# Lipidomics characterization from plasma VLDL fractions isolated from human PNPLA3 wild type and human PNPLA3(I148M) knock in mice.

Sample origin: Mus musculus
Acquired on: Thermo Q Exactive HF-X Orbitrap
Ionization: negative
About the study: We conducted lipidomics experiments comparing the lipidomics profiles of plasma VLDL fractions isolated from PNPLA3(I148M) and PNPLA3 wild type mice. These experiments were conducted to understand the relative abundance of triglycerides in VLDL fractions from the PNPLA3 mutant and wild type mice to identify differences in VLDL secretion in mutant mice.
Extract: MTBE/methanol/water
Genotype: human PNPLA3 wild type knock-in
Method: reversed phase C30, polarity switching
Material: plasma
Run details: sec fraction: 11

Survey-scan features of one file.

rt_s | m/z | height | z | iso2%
192 | 534.9317 | 7.2e4 | - | -
192 | 346.9963 | 5.4e4 | - | -
193 | 235.9192 | 6.0e4 | - | -
194 | 262.9895 | 6.9e4 | - | -
195 | 556.8714 | 7.4e4 | - | -
195 | 249.2136 | 5.0e4 | - | -
196 | 359.9030 | 5.9e4 | - | -
196 | 438.8076 | 5.4e4 | - | -
196 | 573.3640 | 5.4e4 | - | -
196 | 284.9428 | 5.1e4 | - | -
197 | 236.9291 | 8.2e4 | - | -
197 | 304.9141 | 5.9e4 | - | -
198 | 223.7979 | 2.0e5 | - | -
198 | 392.8199 | 1.3e5 | - | -
198 | 219.0983 | 5.6e4 | - | -
199 | 339.9045 | 1.9e5 | - | -
199 | 610.8427 | 8.8e4 | - | -
199 | 486.9523 | 6.0e4 | - | -
199 | 239.9028 | 5.8e4 | - | -
200 | 225.8971 | 7.0e4 | - | -
200 | 249.9639 | 6.1e4 | - | -
201 | 513.3695 | 1.3e5 | 1 | -
201 | 641.3784 | 8.3e4 | - | -
201 | 554.9385 | 7.0e4 | - | -
201 | 658.8196 | 6.2e4 | - | -
201 | 371.1191 | 5.7e4 | - | -
202 | 249.0019 | 1.8e5 | - | -
202 | 542.8534 | 6.7e4 | - | -
202 | 245.9890 | 6.3e4 | - | -
202 | 588.8350 | 6.1e4 | - | -
202 | 242.1766 | 5.6e4 | - | -
203 | 272.0508 | 6.4e4 | - | -
205 | 248.7305 | 8.7e4 | - | -
205 | 244.0553 | 8.2e4 | - | -
205 | 208.0726 | 7.1e4 | - | -
205 | 312.9213 | 5.3e4 | - | -
205 | 362.9416 | 5.0e4 | - | -
206 | 576.8826 | 7.2e4 | - | -
207 | 212.9790 | 7.2e4 | - | -
207 | 571.8935 | 5.3e4 | - | -
